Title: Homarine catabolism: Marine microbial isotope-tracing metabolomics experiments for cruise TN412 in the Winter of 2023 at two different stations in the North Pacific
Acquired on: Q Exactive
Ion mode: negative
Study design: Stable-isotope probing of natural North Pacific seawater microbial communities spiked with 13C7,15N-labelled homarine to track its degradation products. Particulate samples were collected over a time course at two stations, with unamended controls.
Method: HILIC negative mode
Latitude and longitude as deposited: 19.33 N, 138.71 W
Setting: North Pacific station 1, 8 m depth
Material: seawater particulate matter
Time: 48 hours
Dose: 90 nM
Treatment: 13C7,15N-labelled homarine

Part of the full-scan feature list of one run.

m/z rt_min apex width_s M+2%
114.019 3.26 2.8e4 13 -
143.071 3.28 4.2e4 20 -
87.008 3.28 3.6e4 16 -
141.000 3.29 9.9e4 10 -
61.036 3.29 7.4e4 32 -
233.103 3.32 1.3e5 16 -
186.113 3.32 7.0e4 41 -
473.283 3.32 5.5e4 14 -
562.874 3.32 4.1e4 9 -
238.128 3.34 4.1e4 28 -
212.876 3.34 3.8e4 8 -
114.935 3.35 2.4e5 12 -
88.987 3.35 4.0e4 16 -
78.918 3.35 3.9e4 16 -
165.040 3.35 2.5e4 11 -
68.013 3.38 1.1e5 13 -
172.062 3.38 5.0e4 11 -
283.629 3.38 4.5e4 23 -
99.019 3.38 4.0e4 12 -
61.027 3.40 4.8e4 16 -
367.882 3.41 5.3e4 11 -
171.102 3.41 2.6e4 9 -
114.935 3.43 2.0e5 17 -
157.012 3.43 4.1e4 28 -
61.005 3.44 5.5e4 14 -
212.132 3.44 5.5e4 30 -
127.003 3.44 5.4e4 13 -
226.999 3.44 3.3e4 6 -
61.027 3.46 7.7e4 17 -
103.998 3.46 5.7e4 15 -
209.045 3.46 4.6e4 21 -
151.039 3.47 4.6e4 51 -
221.154 3.47 3.6e4 28 -
82.953 3.49 4.1e4 17 -
61.009 3.49 3.9e4 25 -
182.012 3.52 3.6e4 7 -
377.983 3.55 7.1e4 25 -
82.029 3.57 1.1e5 4 -
120.056 3.57 1.0e5 24 -
65.997 3.57 5.7e4 6 -
134.071 3.57 3.5e4 6 -
100.039 3.57 2.6e4 6 -
132.056 3.58 1.4e5 6 -
171.067 3.58 6.9e4 7 -
147.067 3.58 6.4e4 6 -
118.040 3.58 5.5e4 9 -
157.051 3.58 4.4e4 12 -
122.035 3.58 4.3e4 17 -
473.283 3.61 4.6e4 16 -
194.906 3.61 3.1e4 14 -
78.918 3.63 2.7e4 6 -
167.053 3.64 2.5e4 6 -
61.036 3.66 6.6e4 19 -
157.086 3.66 3.5e4 5 -
546.825 3.66 3.3e4 18 -
61.017 3.67 9.4e4 39 -
82.040 3.69 1.7e5 5 -
146.024 3.72 4.5e4 20 -
114.935 3.74 1.9e5 12 -
168.999 3.74 4.9e4 24 -
100.039 3.74 3.6e4 13 -
212.876 3.75 3.6e4 17 -
239.113 3.75 3.5e4 45 -
239.107 3.75 3.5e4 18 -
126.904 3.75 3.4e4 13 -
61.027 3.77 6.9e4 14 -
196.910 3.78 7.7e4 15 -
212.132 3.81 5.3e4 23 -
194.906 3.81 3.8e4 8 -
171.067 3.81 3.5e4 7 -
82.040 3.83 2.4e5 7 -
132.056 3.83 1.4e5 8 -
92.024 3.83 1.4e5 7 -
95.975 3.83 4.6e4 80 -
157.011 3.83 4.1e4 11 -
417.976 3.83 3.8e4 25 -
213.074 3.87 1.7e5 7 -
133.991 3.87 1.0e5 13 -
135.970 3.87 7.1e4 66 -
473.283 3.89 4.1e4 8 -
283.629 3.90 4.5e4 17 -
357.062 3.90 3.7e4 6 -
114.935 3.92 1.6e5 15 -
367.882 3.92 3.3e4 15 -
101.023 3.92 3.1e4 11 -
61.027 3.93 6.4e4 8 -
141.001 3.95 1.3e5 108 -
61.115 3.96 2.0e5 21 -
214.081 3.96 1.8e5 39 -
211.278 3.96 3.8e4 9 -
124.019 3.96 3.2e4 11 -
61.036 3.98 8.3e4 17 -
228.070 3.98 3.8e4 21 -
112.984 3.98 3.3e4 17 -
82.029 3.98 3.2e4 9 -
145.050 4.03 3.7e4 7 -
214.081 4.04 1.7e5 29 -
61.027 4.04 7.1e4 8 -
506.833 4.06 4.8e4 28 -
221.154 4.06 4.7e4 34 -
